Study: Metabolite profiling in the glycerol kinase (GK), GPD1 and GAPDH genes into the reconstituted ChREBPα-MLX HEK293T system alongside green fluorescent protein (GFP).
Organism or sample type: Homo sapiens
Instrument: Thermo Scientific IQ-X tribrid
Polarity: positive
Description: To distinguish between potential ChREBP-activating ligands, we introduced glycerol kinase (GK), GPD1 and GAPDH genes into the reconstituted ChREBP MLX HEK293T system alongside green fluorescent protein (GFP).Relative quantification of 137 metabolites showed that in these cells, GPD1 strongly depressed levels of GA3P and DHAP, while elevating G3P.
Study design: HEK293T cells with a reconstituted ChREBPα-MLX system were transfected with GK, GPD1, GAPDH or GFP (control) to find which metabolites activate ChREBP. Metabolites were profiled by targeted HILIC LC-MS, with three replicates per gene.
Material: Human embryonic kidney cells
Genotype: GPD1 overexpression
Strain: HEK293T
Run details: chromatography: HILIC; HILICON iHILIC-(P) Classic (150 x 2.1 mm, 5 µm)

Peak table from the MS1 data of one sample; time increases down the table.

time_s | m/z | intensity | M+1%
431 | 191.103 | 5.4e5 | -
431 | 219.098 | 4.5e5 | -
431 | 192.040 | 3.3e5 | -
431 | 276.049 | 2.3e5 | -
431 | 100.112 | 1.5e5 | -
431 | 327.131 | 1.2e5 | -
431 | 433.205 | 1.2e5 | -
431 | 260.075 | 1.1e5 | -
431 | 204.087 | 9.2e4 | -
431 | 210.012 | 4.9e4 | -
433 | 203.139 | 3.3e5 | -
433 | 114.055 | 2.7e5 | -
433 | 399.076 | 9.7e4 | -
433 | 381.146 | 8.9e4 | -
433 | 398.170 | 8.8e4 | -
433 | 343.154 | 4.1e4 | -
433 | 123.079 | 3.6e4 | -
435 | 248.035 | 7.1e5 | -
435 | 220.082 | 1.8e5 | -
435 | 258.091 | 1.4e5 | -
435 | 133.063 | 1.1e5 | -
437 | 111.055 | 6.2e5 | -
437 | 251.070 | 5.9e5 | -
437 | 326.031 | 5.5e5 | -
437 | 230.096 | 4.4e5 | -
437 | 419.134 | 4.0e5 | -
437 | 95.060 | 3.4e5 | -
437 | 205.119 | 3.2e5 | -
437 | 108.056 | 2.7e5 | -
437 | 96.056 | 2.5e5 | -
437 | 99.055 | 1.6e5 | -
437 | 168.033 | 1.4e5 | -
437 | 115.123 | 8.8e4 | -
439 | 343.165 | 6.9e5 | -
439 | 270.064 | 6.0e5 | -
439 | 70.065 | 4.3e5 | -
439 | 367.165 | 3.8e5 | -
439 | 91.052 | 3.3e5 | -
439 | 115.070 | 3.3e5 | -
439 | 575.143 | 3.2e5 | -
439 | 310.057 | 2.4e5 | -
439 | 284.080 | 1.9e5 | -
439 | 92.037 | 1.8e5 | -
440 | 132.068 | 6.5e5 | -
442 | 249.156 | 1.2e5 | -
443 | 170.033 | 7.3e5 | -
443 | 797.202 | 4.4e5 | -
443 | 154.059 | 4.0e5 | -
443 | 264.143 | 3.2e5 | -
443 | 87.079 | 2.0e5 | -
443 | 72.056 | 1.9e5 | -
445 | 115.050 | 4.1e5 | -
445 | 520.250 | 3.3e5 | -
445 | 131.678 | 2.0e5 | -
445 | 260.172 | 1.1e5 | -
446 | 280.092 | 2.8e5 | -
448 | 219.134 | 6.7e5 | -
448 | 439.161 | 1.8e5 | -
448 | 259.207 | 8.5e4 | -
449 | 262.103 | 2.4e5 | -
449 | 523.200 | 2.1e5 | -
449 | 283.110 | 1.9e5 | -
451 | 436.150 | 6.1e5 | -
451 | 361.088 | 2.7e5 | -
451 | 184.074 | 1.5e5 | -
453 | 162.022 | 5.1e5 | -
455 | 922.261 | 3.3e5 | -
458 | 144.982 | 7.0e5 | -
458 | 86.096 | 5.7e5 | -
459 | 103.058 | 7.2e5 | -
459 | 375.200 | 6.5e5 | -
459 | 128.071 | 6.3e5 | -
459 | 110.071 | 4.9e5 | -
459 | 131.034 | 4.1e5 | -
462 | 702.073 | 5.4e5 | -
462 | 199.181 | 5.2e5 | -
462 | 117.074 | 3.5e5 | -
462 | 436.053 | 3.5e5 | -
462 | 166.028 | 3.5e5 | -
462 | 430.230 | 3.2e5 | -
462 | 157.080 | 3.2e5 | -
462 | 73.902 | 3.1e5 | -
462 | 289.238 | 2.9e5 | -
462 | 166.032 | 2.9e5 | -
462 | 690.114 | 2.5e5 | -
462 | 203.114 | 2.2e5 | -
463 | 190.071 | 6.5e5 | -
463 | 171.113 | 6.4e5 | -
463 | 249.054 | 6.3e5 | -
463 | 347.193 | 5.5e5 | -
463 | 136.062 | 5.1e5 | -
463 | 428.037 | 4.6e5 | -
463 | 130.086 | 3.2e5 | -
463 | 100.112 | 2.4e5 | -
463 | 198.089 | 2.2e5 | -
463 | 124.087 | 1.9e5 | -
463 | 201.087 | 1.8e5 | -
463 | 115.123 | 1.3e5 | -
465 | 473.120 | 3.5e5 | -
468 | 190.119 | 6.0e5 | -
468 | 405.210 | 4.7e5 | -
468 | 176.056 | 3.0e5 | -
468 | 242.077 | 1.9e5 | -
468 | 246.145 | 1.2e5 | -
468 | 158.045 | 1.1e5 | -
468 | 238.092 | 6.6e4 | -
468 | 124.052 | 5.9e4 | -
469 | 116.034 | 6.8e5 | -
469 | 72.044 | 6.5e5 | -
469 | 133.074 | 5.3e5 | -
469 | 104.066 | 2.6e5 | -
469 | 74.024 | 1.4e5 | -
469 | 391.183 | 9.6e4 | -
469 | 115.050 | 8.7e4 | -
469 | 341.219 | 7.5e4 | -
469 | 233.059 | 6.3e4 | -
471 | 346.048 | 6.1e5 | 11
471 | 88.039 | 5.9e5 | -
471 | 99.055 | 2.7e5 | -
471 | 330.073 | 2.4e5 | -
471 | 92.037 | 9.0e4 | -
471 | 204.123 | 7.0e4 | -
471 | 141.066 | 4.7e4 | -
472 | 144.066 | 7.2e5 | 7
472 | 194.085 | 3.6e5 | -
472 | 105.068 | 3.4e5 | -
472 | 359.193 | 1.9e5 | -
472 | 312.025 | 1.9e5 | -
472 | 80.050 | 1.7e5 | -
472 | 105.077 | 1.4e5 | -
472 | 950.599 | 1.4e5 | 167
472 | 469.071 | 1.1e5 | -
472 | 401.215 | 1.1e5 | -
472 | 343.165 | 1.0e5 | -
472 | 150.058 | 9.9e4 | -
472 | 176.103 | 7.9e4 | -
472 | 198.209 | 7.6e4 | -
472 | 172.116 | 6.5e4 | -
472 | 296.067 | 6.0e4 | -
472 | 103.791 | 5.8e4 | -
472 | 123.079 | 5.0e4 | -
472 | 142.086 | 4.8e4 | -
472 | 200.184 | 4.7e4 | -
472 | 149.023 | 4.4e4 | -
472 | 104.351 | 4.3e4 | -
472 | 297.085 | 4.2e4 | -
474 | 361.102 | 5.0e5 | -
474 | 132.102 | 5.0e5 | -
474 | 377.204 | 4.9e5 | -
474 | 275.053 | 4.8e5 | -
474 | 204.087 | 3.8e5 | -
474 | 249.108 | 3.5e5 | -
474 | 164.056 | 2.7e5 | -
474 | 355.235 | 2.7e5 | -
474 | 315.159 | 2.5e5 | -
474 | 387.154 | 2.2e5 | -
474 | 950.823 | 2.1e5 | 88
474 | 950.711 | 2.0e5 | 135
474 | 292.103 | 1.8e5 | -
474 | 329.194 | 1.7e5 | -
474 | 98.060 | 1.6e5 | -
474 | 286.151 | 1.6e5 | -
474 | 146.081 | 1.5e5 | -
474 | 438.015 | 1.5e5 | -
474 | 126.055 | 1.3e5 | -
474 | 250.051 | 1.3e5 | -
474 | 194.118 | 1.0e5 | -
474 | 456.202 | 1.0e5 | -
474 | 125.071 | 9.4e4 | -
474 | 305.135 | 9.3e4 | -
474 | 157.074 | 8.1e4 | -
474 | 112.087 | 7.5e4 | -
474 | 613.160 | 7.3e4 | -
474 | 170.093 | 6.4e4 | -
474 | 460.241 | 5.9e4 | -
474 | 100.039 | 5.3e4 | -
474 | 329.146 | 5.3e4 | -
474 | 79.042 | 4.4e4 | -
474 | 288.120 | 4.3e4 | -
475 | 304.162 | 5.0e5 | -
475 | 131.082 | 4.4e5 | -
475 | 219.098 | 2.6e5 | -
475 | 301.188 | 1.2e5 | -
475 | 271.104 | 1.0e5 | -
475 | 148.097 | 4.2e4 | -
477 | 101.060 | 6.0e5 | -
477 | 146.027 | 3.9e5 | -
477 | 152.049 | 3.8e5 | -
477 | 100.076 | 3.3e5 | -
477 | 246.182 | 2.5e5 | -
478 | 315.143 | 5.8e5 | -
478 | 395.162 | 3.0e5 | -
478 | 439.976 | 2.4e5 | -
478 | 353.124 | 1.9e5 | -
478 | 235.634 | 1.4e5 | -
478 | 255.029 | 1.3e5 | -
480 | 206.055 | 7.1e5 | -
480 | 427.107 | 5.0e5 | 13
480 | 120.102 | 4.1e5 | -
480 | 184.091 | 3.2e5 | -
480 | 411.166 | 3.0e5 | -
480 | 389.122 | 1.5e5 | -
480 | 452.188 | 1.4e5 | -
480 | 263.050 | 1.2e5 | -
481 | 102.091 | 3.8e5 | -
481 | 91.784 | 2.4e5 | -
481 | 320.037 | 2.0e5 | -
481 | 91.786 | 1.9e5 | -
481 | 407.116 | 1.7e5 | -
481 | 405.096 | 1.7e5 | -
481 | 242.060 | 1.6e5 | -
481 | 186.053 | 1.2e5 | -
481 | 345.106 | 1.2e5 | -
481 | 254.019 | 1.1e5 | -
481 | 71.073 | 4.7e4 | -
483 | 431.119 | 1.7e5 | -
483 | 183.417 | 1.5e5 | -
483 | 369.119 | 1.2e5 | -
483 | 130.061 | 1.1e5 | -
483 | 547.140 | 1.1e5 | -
483 | 106.086 | 8.6e4 | -
484 | 184.733 | 1.5e5 | -
484 | 396.063 | 1.0e5 | -
484 | 230.186 | 9.3e4 | -
484 | 491.158 | 8.1e4 | -
486 | 125.000 | 5.4e5 | -
486 | 394.043 | 1.9e5 | -
486 | 184.094 | 1.6e5 | -
486 | 184.035 | 9.2e4 | -
486 | 563.099 | 5.7e4 | -
487 | 190.048 | 2.5e5 | -
487 | 378.070 | 2.4e5 | -
487 | 405.198 | 1.3e5 | -
487 | 112.051 | 1.0e5 | -
487 | 155.010 | 9.1e4 | -
487 | 367.017 | 7.6e4 | -
487 | 552.046 | 5.0e4 | -
487 | 613.160 | 3.8e4 | -
489 | 210.977 | 3.3e5 | -
489 | 250.999 | 3.1e5 | -
489 | 195.003 | 2.9e5 | -
489 | 363.077 | 2.2e5 | -
489 | 252.108 | 1.6e5 | -
489 | 235.093 | 1.5e5 | -
489 | 352.025 | 1.5e5 | -
489 | 416.054 | 1.1e5 | -
489 | 276.995 | 7.9e4 | -
489 | 351.041 | 6.4e4 | -
489 | 122.027 | 3.6e4 | -
490 | 231.098 | 6.7e5 | 11
490 | 470.144 | 4.4e5 | 18
490 | 255.065 | 3.6e5 | -
490 | 199.017 | 2.2e5 | -
490 | 442.051 | 1.1e5 | -
490 | 451.096 | 1.1e5 | -
490 | 258.984 | 9.9e4 | -
490 | 134.081 | 9.0e4 | -
490 | 412.043 | 8.9e4 | -
490 | 164.092 | 7.0e4 | -
490 | 302.064 | 6.0e4 | -
490 | 665.120 | 5.3e4 | -
490 | 348.071 | 4.7e4 | -
490 | 345.141 | 3.6e4 | -
492 | 129.066 | 7.1e5 | 6
492 | 132.079 | 3.3e5 | -
492 | 133.074 | 2.6e5 | -
492 | 132.082 | 2.2e5 | -
492 | 84.044 | 1.9e5 | -
492 | 132.071 | 1.8e5 | -
492 | 263.050 | 8.3e4 | -
493 | 88.112 | 5.8e5 | 5
493 | 205.082 | 3.6e5 | -
493 | 187.072 | 3.0e5 | -
493 | 329.219 | 1.8e5 | -
493 | 325.044 | 1.7e5 | -
493 | 113.071 | 1.5e5 | -
493 | 490.226 | 1.1e5 | -
493 | 560.080 | 1.1e5 | -
493 | 291.119 | 7.6e4 | -
493 | 162.113 | 7.6e4 | -
493 | 115.087 | 7.5e4 | -
493 | 110.071 | 4.4e4 | -
493 | 777.092 | 4.0e4 | -
495 | 276.119 | 4.6e5 | 9
495 | 191.066 | 4.0e5 | -
495 | 333.177 | 2.6e5 | -
495 | 244.166 | 2.3e5 | -
495 | 272.172 | 1.2e5 | -
495 | 242.043 | 1.1e5 | -
495 | 246.080 | 1.1e5 | -
495 | 136.590 | 1.1e5 | -
495 | 165.113 | 8.8e4 | -
495 | 340.029 | 4.0e4 | -
495 | 335.064 | 3.9e4 | -
496 | 126.022 | 4.9e4 | -
498 | 791.156 | 2.7e5 | 27
498 | 780.103 | 4.9e4 | -
498 | 207.124 | 4.4e4 | -
498 | 157.097 | 4.4e4 | -
498 | 264.055 | 3.6e4 | -
499 | 422.037 | 6.9e5 | -
499 | 625.117 | 6.3e5 | 19
499 | 126.055 | 4.5e5 | -
499 | 489.116 | 4.4e5 | -
499 | 646.046 | 2.8e5 | -
499 | 96.045 | 2.5e5 | -
499 | 391.195 | 2.2e5 | -
499 | 132.066 | 1.9e5 | -
499 | 425.045 | 1.9e5 | -
499 | 630.072 | 1.9e5 | -
499 | 572.069 | 1.8e5 | -
499 | 98.060 | 1.7e5 | -
499 | 315.060 | 1.5e5 | -
499 | 97.029 | 1.2e5 | -
499 | 809.013 | 1.2e5 | -
499 | 857.082 | 1.1e5 | -
499 | 127.039 | 1.0e5 | -
499 | 239.139 | 9.1e4 | -
499 | 352.093 | 8.5e4 | -
499 | 109.029 | 7.1e4 | -
499 | 247.048 | 6.8e4 | -
499 | 400.245 | 6.3e4 | -
499 | 218.114 | 6.0e4 | -
499 | 152.025 | 5.2e4 | -
499 | 158.081 | 5.1e4 | -
499 | 249.064 | 5.0e4 | -
499 | 712.063 | 5.0e4 | -
499 | 182.191 | 4.4e4 | -
499 | 80.050 | 3.7e4 | -
500 | 336.141 | 2.0e5 | -
500 | 415.124 | 1.8e5 | -
500 | 238.092 | 1.2e5 | -
500 | 132.071 | 1.0e5 | -
500 | 91.013 | 1.0e5 | -
500 | 284.054 | 8.4e4 | -
500 | 220.118 | 6.2e4 | -
500 | 248.032 | 6.2e4 | -
500 | 306.265 | 6.2e4 | -
500 | 841.108 | 6.0e4 | -
500 | 91.015 | 6.0e4 | -
500 | 152.021 | 5.9e4 | -
500 | 108.045 | 4.4e4 | -
500 | 140.071 | 4.3e4 | -
502 | 508.172 | 8.4e4 | -
502 | 123.980 | 4.6e4 | -
502 | 115.050 | 4.4e4 | -
502 | 117.102 | 3.7e4 | -
502 | 133.105 | 3.6e4 | -
503 | 290.021 | 6.8e5 | -
503 | 405.069 | 3.3e5 | -
503 | 195.017 | 3.1e5 | -
503 | 363.188 | 1.9e5 | 18
503 | 235.093 | 1.7e5 | -
503 | 606.146 | 9.8e4 | -
503 | 182.081 | 9.3e4 | -
503 | 307.092 | 7.2e4 | -
503 | 105.769 | 7.1e4 | -
503 | 211.232 | 6.9e4 | -
503 | 122.996 | 6.4e4 | -
503 | 672.071 | 6.3e4 | -
503 | 70.457 | 6.0e4 | -
503 | 105.771 | 5.9e4 | -
503 | 90.057 | 4.2e4 | -
505 | 249.999 | 5.7e5 | -
505 | 325.103 | 5.2e5 | -
505 | 231.989 | 3.9e5 | -
505 | 216.015 | 2.8e5 | -
505 | 234.025 | 2.2e5 | -
505 | 519.128 | 1.7e5 | -
505 | 461.036 | 1.6e5 | -
505 | 468.079 | 1.5e5 | -
505 | 445.062 | 1.3e5 | -
505 | 483.046 | 1.0e5 | -
505 | 343.114 | 7.8e4 | -
505 | 275.039 | 5.9e4 | -
505 | 486.089 | 5.4e4 | -
506 | 262.104 | 3.3e5 | -
506 | 257.042 | 3.1e5 | -
506 | 115.063 | 1.5e5 | -
508 | 264.102 | 1.5e5 | -
508 | 826.192 | 1.3e5 | -
508 | 123.044 | 1.3e5 | -
508 | 479.247 | 9.1e4 | -
508 | 291.119 | 8.1e4 | -
508 | 329.194 | 6.9e4 | -
508 | 535.096 | 6.5e4 | -
508 | 221.021 | 5.9e4 | -
508 | 215.619 | 5.3e4 | -
508 | 261.037 | 4.4e4 | -
508 | 206.055 | 4.1e4 | -
508 | 142.086 | 3.8e4 | -
509 | 277.140 | 6.4e5 | 12
509 | 112.051 | 3.0e5 | -
509 | 132.066 | 1.9e5 | -
509 | 260.136 | 1.6e5 | -
509 | 282.119 | 1.4e5 | -
509 | 155.082 | 1.0e5 | -
509 | 347.168 | 8.6e4 | -
509 | 318.178 | 6.9e4 | -
509 | 300.085 | 5.9e4 | -
